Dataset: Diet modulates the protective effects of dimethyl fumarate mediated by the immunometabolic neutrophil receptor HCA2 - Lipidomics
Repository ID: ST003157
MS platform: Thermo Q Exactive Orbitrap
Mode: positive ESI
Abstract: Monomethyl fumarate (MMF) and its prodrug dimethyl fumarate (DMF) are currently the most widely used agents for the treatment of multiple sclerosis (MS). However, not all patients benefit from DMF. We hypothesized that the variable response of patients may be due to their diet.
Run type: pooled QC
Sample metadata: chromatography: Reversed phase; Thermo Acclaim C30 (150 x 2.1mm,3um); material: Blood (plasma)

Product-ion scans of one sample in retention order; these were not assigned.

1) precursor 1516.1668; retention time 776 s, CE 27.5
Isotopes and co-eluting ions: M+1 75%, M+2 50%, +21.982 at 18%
# VS over 60%
184.0740
# W up to 5%
125.0003 146.9824 628.5324 788.6119

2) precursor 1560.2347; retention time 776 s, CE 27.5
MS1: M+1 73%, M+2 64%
# VS over 60%
184.0740
# W up to 5%
124.9998 185.0767 431.3793 497.0939 761.4586 964.9725

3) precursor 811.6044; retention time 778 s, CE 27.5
# VS over 60%
184.0741
# M 5 to 25%
86.0966 146.9822
# W up to 5%
628.5391

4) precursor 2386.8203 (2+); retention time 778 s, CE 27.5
# VS over 60%
810.6011
# S 25 to 60%
627.5342 751.5278 811.6045
# M 5 to 25%
605.5531 628.5379 752.5295 1598.2106
# W up to 5%
606.5545 802.6329 1599.2015

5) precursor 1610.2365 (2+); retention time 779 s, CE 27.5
# VS over 60%
627.5350 810.6011
# S 25 to 60%
650.5873 751.5270 774.5800 833.6531
# M 5 to 25%
605.5519 628.5396 651.5984 752.5331 775.5848 811.6027 834.6529
# W up to 5%
1598.1710

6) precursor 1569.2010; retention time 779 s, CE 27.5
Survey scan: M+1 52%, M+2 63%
# VS over 60%
184.0742
# M 5 to 25%
146.9819 598.5623 605.5488 627.5381 643.2457 973.0809 1215.8392 1275.0200
# W up to 5%
128.9588 150.5454 153.1548 185.0765 215.5023

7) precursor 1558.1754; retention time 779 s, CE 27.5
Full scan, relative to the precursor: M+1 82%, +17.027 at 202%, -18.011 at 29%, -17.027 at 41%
# VS over 60%
184.0740
# W up to 5%
130.7540 132.8182 160.5350 168.3925 175.6948 246.2061 335.1941 350.0217 627.5400

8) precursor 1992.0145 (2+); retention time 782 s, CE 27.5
# VS over 60%
810.6009
# S 25 to 60%
627.5345 751.5273 811.6033
# M 5 to 25%
605.5518 628.5379 752.5314 1598.2172 1599.2013
# W up to 5%
606.5553 629.5425 753.5314 802.6377 812.6118

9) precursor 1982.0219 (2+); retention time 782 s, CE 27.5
# VS over 60%
810.5987
# S 25 to 60%
627.5369 751.5284 788.6195 811.6014
# M 5 to 25%
605.5562 628.5385 752.5292 789.6253 1576.2390 1587.7018 1598.2321 1599.2000 1600.2034

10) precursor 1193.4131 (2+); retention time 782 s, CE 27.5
# VS over 60%
184.0740
# S 25 to 60%
627.5342
# M 5 to 25%
186.0772 204.0878 605.5566 648.6288 666.6408 751.5254 752.5301 788.6232 810.6065 811.6055
# W up to 5%
504.3520 2191.5547

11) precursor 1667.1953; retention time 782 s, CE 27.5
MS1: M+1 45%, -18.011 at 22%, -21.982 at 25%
# VS over 60%
146.9823 627.5351 751.5292 810.5992
# S 25 to 60%
605.5519 628.5376 752.5308 811.6038
# M 5 to 25%
198.0897 507.0958 507.1609 606.5579 687.2588 1593.9777

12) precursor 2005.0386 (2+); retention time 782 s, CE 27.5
# VS over 60%
810.6013
# S 25 to 60%
627.5343 650.5866 751.5281 774.5792 811.6031
# M 5 to 25%
605.5527 628.5360 651.5922 752.5308 775.5819 812.6082 833.6583 834.6584

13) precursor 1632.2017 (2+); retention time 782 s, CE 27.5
# VS over 60%
627.5355 810.5997
# S 25 to 60%
628.5357 751.5281 811.6041
# M 5 to 25%
605.5543 606.5573 752.5317 812.6125 1598.2125 1599.2395
# W up to 5%
509.1346 629.5403 833.6621

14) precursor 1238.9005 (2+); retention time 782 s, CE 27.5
# VS over 60%
627.5347 751.5275 810.6014
# S 25 to 60%
811.6065
# M 5 to 25%
605.5514 606.5562 628.5370 752.5275
# W up to 5%
198.0893 467.2555 629.5425 650.5760 812.6157 1290.7078

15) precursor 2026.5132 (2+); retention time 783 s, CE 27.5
# VS over 60%
810.6019
# S 25 to 60%
627.5346 751.5278
# M 5 to 25%
605.5507 628.5413 752.5319 811.6077 812.6056 1598.2201 1599.2413
# W up to 5%
774.5803 3450.5464 3670.5098 3889.1797

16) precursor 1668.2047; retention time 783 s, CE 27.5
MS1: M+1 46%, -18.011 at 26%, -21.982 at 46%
# VS over 60%
146.9823 627.5340 628.5375 810.6046 811.6047
# S 25 to 60%
606.5568 751.5284 752.5296 812.6049
# M 5 to 25%
198.0898 507.0974 605.5523 629.5427 1599.6757

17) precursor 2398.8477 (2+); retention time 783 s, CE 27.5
# VS over 60%
810.6019
# S 25 to 60%
627.5323 751.5272 811.6057
# M 5 to 25%
605.5536 628.5383 650.5807 752.5327 774.5853 812.6183 833.6547 834.6604 1598.2090 1599.2075

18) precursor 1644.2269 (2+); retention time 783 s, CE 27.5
# VS over 60%
627.5342 650.5853 810.6021
# S 25 to 60%
751.5307 774.5817 811.6093 833.6536
# M 5 to 25%
605.5558 628.5396 651.5948 752.5331 775.5846 2172.3330 2395.2947

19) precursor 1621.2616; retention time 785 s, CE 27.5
# VS over 60%
650.5872 774.5797
# S 25 to 60%
146.9822 627.5334
# M 5 to 25%
198.0892 605.5523 751.5304 810.6034 833.6540
# W up to 5%
184.0743

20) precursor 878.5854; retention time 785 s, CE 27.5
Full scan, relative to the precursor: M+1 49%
# VS over 60%
146.9823 627.5349
# S 25 to 60%
86.0967 605.5528 751.5282 810.6022
# W up to 5%
81.0702 91.9491 95.0859 97.1014 188.0093 467.2542

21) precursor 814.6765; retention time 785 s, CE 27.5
# VS over 60%
184.0741
# W up to 5%
86.0967 185.0775 186.0786

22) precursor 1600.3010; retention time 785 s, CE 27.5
# VS over 60%
184.0740
# S 25 to 60%
146.9823 627.5347 628.5378 811.6044
# M 5 to 25%
198.0897 605.5530 606.5561 629.5406 751.5273 752.5316 753.5353 810.6013 812.6083

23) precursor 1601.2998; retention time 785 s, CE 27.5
# VS over 60%
184.0740
# M 5 to 25%
146.9824 185.0777 606.5599 627.5359 628.5381 629.5420 751.5247 752.5324 753.5302 811.6021 812.6079 813.6114
# W up to 5%
810.5942

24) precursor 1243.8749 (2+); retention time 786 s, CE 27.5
# VS over 60%
504.3491 627.5338 751.5304
# S 25 to 60%
216.1531 605.5513 628.5334 651.4675 669.4290 810.6061 811.6089 888.5605 908.2402 1169.6967 1996.5864

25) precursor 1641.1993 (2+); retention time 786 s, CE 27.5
# VS over 60%
810.6024
# S 25 to 60%
627.5410 628.5345 751.5333 752.5320 811.6107
# M 5 to 25%
605.5558 774.5714 974.6934 1421.0127 1673.1600 1835.7546 1914.5973 2265.8672

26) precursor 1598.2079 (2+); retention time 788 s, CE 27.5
# VS over 60%
627.5342 751.5272 810.6013
# M 5 to 25%
605.5525
# W up to 5%
467.2536 628.5356 802.6292 811.6014 1598.2001

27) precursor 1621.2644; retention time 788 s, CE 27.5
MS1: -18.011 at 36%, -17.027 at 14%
# VS over 60%
650.5883
# S 25 to 60%
146.9822 627.5362 651.5983 774.5788 775.5881 810.6074
# M 5 to 25%
184.0739 605.5554 628.5345 751.5307 752.5341 833.6506 834.6544

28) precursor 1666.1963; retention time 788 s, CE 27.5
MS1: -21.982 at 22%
# VS over 60%
627.5341 751.5251 810.6008
# S 25 to 60%
146.9823 605.5525
# M 5 to 25%
335.7968 458.9922 675.9917 939.1807
# W up to 5%
136.0650 155.8245 197.7638 243.8755 336.8854

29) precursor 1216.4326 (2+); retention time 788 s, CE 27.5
# VS over 60%
627.5354 650.5861 774.5790
# S 25 to 60%
651.5954 751.5285 775.5825 810.6040 811.6023 833.6573
# M 5 to 25%
605.5537 628.5344 650.6923 752.5364 834.6509

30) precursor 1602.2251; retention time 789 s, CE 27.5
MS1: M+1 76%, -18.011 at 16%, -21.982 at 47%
# VS over 60%
184.0739
# M 5 to 25%
146.9824 627.5347 628.5392 629.5426 812.6106
# W up to 5%
185.0774 751.5351 753.5435 810.6058 811.6089 814.6166 852.9559 1001.1432

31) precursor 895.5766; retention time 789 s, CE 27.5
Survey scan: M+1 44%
# VS over 60%
146.9822 627.5342
# S 25 to 60%
86.0965 91.9536 751.5248 810.6005
# M 5 to 25%
91.9474 178.8053 605.5503

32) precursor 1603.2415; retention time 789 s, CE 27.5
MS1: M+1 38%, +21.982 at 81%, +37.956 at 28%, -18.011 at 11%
# VS over 60%
184.0740
# M 5 to 25%
146.9820 185.0772
# W up to 5%
125.0000 138.5495 193.0751 198.0891 627.5408 657.0756 1222.1082

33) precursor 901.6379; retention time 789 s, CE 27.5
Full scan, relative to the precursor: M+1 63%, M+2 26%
# VS over 60%
650.5876
# S 25 to 60%
774.5806
# M 5 to 25%
86.0965 91.9510 146.9822 581.0458 833.6448
# W up to 5%
203.1411 242.9302 620.6340

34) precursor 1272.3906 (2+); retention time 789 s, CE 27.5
# VS over 60%
627.5331 810.6002
# S 25 to 60%
605.5494 751.5258 811.6050
# M 5 to 25%
246.0412 552.4233 628.5409 655.6173 752.5295 1160.9529 1404.0310 2363.5093
# W up to 5%
201.9746

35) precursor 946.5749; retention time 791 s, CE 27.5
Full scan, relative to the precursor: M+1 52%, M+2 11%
# VS over 60%
146.9823 627.5347
# S 25 to 60%
86.0968 605.5525 751.5267 810.6034
# M 5 to 25%
91.9484 91.9544 141.9719 184.1427 258.2825 418.2151
# W up to 5%
88.9692

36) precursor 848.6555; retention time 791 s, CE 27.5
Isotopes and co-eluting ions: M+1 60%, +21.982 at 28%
# VS over 60%
184.0740
# M 5 to 25%
86.0966 91.9508 146.9824 665.5458
# W up to 5%
643.5631

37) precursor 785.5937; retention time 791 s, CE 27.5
# VS over 60%
184.0741
# W up to 5%
86.0967 146.9821

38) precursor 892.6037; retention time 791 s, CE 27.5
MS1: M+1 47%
# VS over 60%
146.9824 627.5321
# S 25 to 60%
86.0967 91.9522 751.5297 810.5907
# M 5 to 25%
78.9462 182.9488 184.0737 269.2977 605.5504 673.0315 750.9116 756.9331

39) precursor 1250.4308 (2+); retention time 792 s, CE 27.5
# VS over 60%
627.5342 650.5872 810.6051
# S 25 to 60%
751.5298 774.5847 811.6053 833.6530
# M 5 to 25%
247.8896 265.6172 605.5578 628.5401 752.5435 1080.0084 2400.3245

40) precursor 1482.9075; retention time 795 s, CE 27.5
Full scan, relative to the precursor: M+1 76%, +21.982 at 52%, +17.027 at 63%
# VS over 60%
186.0770 204.0874 262.2544
# S 25 to 60%
146.9825
# M 5 to 25%
126.0555 138.0556 144.0660 290.0880 302.1607 630.6143 744.4405 1013.9565 1393.3735 1444.2706

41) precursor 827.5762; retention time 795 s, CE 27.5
# VS over 60%
184.0740
# M 5 to 25%
86.0968 91.9507 162.9565 185.0778

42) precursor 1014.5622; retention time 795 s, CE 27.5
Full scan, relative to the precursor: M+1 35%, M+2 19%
# VS over 60%
91.9529 146.9828 627.5332 751.5294 810.6031
# S 25 to 60%
605.5521
# M 5 to 25%
72.9580 86.0971 231.1143 261.0945 413.1981 754.0340 903.0722

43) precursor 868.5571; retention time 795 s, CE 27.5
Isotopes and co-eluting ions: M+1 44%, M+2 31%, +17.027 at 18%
# VS over 60%
146.9823 627.5329
# S 25 to 60%
91.9502 184.0748 751.5245 810.5934
# M 5 to 25%
86.0972 205.1314 250.2049 601.7543 605.5521 624.0419

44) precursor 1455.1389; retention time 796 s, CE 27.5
# VS over 60%
146.9828
# S 25 to 60%
605.5490 627.5356 653.5521 751.5258 810.5964 836.6143
# M 5 to 25%
222.1181 250.9089 299.0956 412.7495 595.5897 1086.0608 1335.6190

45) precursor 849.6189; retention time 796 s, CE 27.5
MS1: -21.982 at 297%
# VS over 60%
184.0741
# M 5 to 25%
86.0968 91.9498 91.9554 146.9823 185.0772 666.5546
# W up to 5%
162.9557 349.0340 466.8298 754.5444

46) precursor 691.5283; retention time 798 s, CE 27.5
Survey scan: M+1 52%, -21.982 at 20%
# VS over 60%
691.5320
# S 25 to 60%
91.9536
# M 5 to 25%
91.9475 309.2028 339.2897 353.2467 385.9008 468.1720 522.0581
# W up to 5%
54.0765 269.2693

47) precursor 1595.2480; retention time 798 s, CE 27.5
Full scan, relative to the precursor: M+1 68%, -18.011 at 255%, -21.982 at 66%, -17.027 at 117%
# VS over 60%
184.0737 624.5744 627.5387
# S 25 to 60%
146.9819 377.7563 491.6974 527.8901 601.9433 748.5637 807.6421 810.5983 860.4356 1074.9369 1208.4366

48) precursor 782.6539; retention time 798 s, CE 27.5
# VS over 60%
184.0740
# M 5 to 25%
86.0969 91.9527 146.9824 264.2694
# W up to 5%
185.0776 577.5188 599.4952

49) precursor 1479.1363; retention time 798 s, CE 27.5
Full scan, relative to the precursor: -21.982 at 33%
# VS over 60%
627.5342
# S 25 to 60%
146.9828 165.8827 209.0800 627.1091 724.4272 749.0749 751.5351 897.0812 1082.7482 1156.5374 1309.2063

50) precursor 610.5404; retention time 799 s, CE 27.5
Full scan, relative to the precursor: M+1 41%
# VS over 60%
610.5421
# W up to 5%
91.9536 192.0907 299.2606 321.2431 346.3353 368.3162 472.6644 568.4731

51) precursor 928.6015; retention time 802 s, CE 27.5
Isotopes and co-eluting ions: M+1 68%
# VS over 60%
677.5489
# S 25 to 60%
91.9495 146.9819 801.5352
# M 5 to 25%
67.0008 86.0967 114.9627 451.6660 461.5314 496.8647 501.6004 860.5997 917.1953

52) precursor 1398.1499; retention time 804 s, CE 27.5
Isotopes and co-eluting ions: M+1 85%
# VS over 60%
146.9823 627.5345
# S 25 to 60%
605.5505 751.5246 810.5973
# M 5 to 25%
467.2567 627.4422 988.2974
# W up to 5%
157.1755 580.3892 728.7331 1016.6138

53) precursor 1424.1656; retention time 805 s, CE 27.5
# VS over 60%
146.9823 653.5499
# S 25 to 60%
631.5630 777.5449 836.6161
# M 5 to 25%
198.8528 237.8968 255.1029 445.8771 650.5829 1079.8068 1253.5898

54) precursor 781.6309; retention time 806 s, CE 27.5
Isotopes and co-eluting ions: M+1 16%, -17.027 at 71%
# VS over 60%
184.0741
# M 5 to 25%
86.0965 91.9530 146.9820 185.0776
# W up to 5%
103.8505 178.1154 470.7501 533.9608 598.5604 722.5569

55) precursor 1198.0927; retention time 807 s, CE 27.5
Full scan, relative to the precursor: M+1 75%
# VS over 60%
610.5419
# W up to 5%
91.9486 609.5349 611.5393

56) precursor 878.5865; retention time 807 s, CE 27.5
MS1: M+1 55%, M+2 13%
# VS over 60%
146.9823 627.5344
# S 25 to 60%
86.0967 605.5537 751.5287
# M 5 to 25%
810.6030
# W up to 5%
91.9488 91.9543 184.0749 506.3625 605.4644 722.7298 779.6055 822.5957

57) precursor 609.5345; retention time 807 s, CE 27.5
# VS over 60%
609.5362
# M 5 to 25%
91.9507
# W up to 5%
76.9345 116.9927

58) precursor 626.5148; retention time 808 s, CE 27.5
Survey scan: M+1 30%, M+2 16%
# VS over 60%
91.9508 262.2543
# S 25 to 60%
319.3299 530.7477
# M 5 to 25%
130.0325 172.1651

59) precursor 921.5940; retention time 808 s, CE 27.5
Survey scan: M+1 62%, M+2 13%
# VS over 60%
91.9509 146.9824
# S 25 to 60%
653.5479 777.5479
# M 5 to 25%
86.0968 185.8885 385.1340 854.4449

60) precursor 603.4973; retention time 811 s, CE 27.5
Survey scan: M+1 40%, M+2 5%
# VS over 60%
603.4970
# S 25 to 60%
91.9498
# M 5 to 25%
57.0125 85.1013 91.9546 251.0633 387.8268
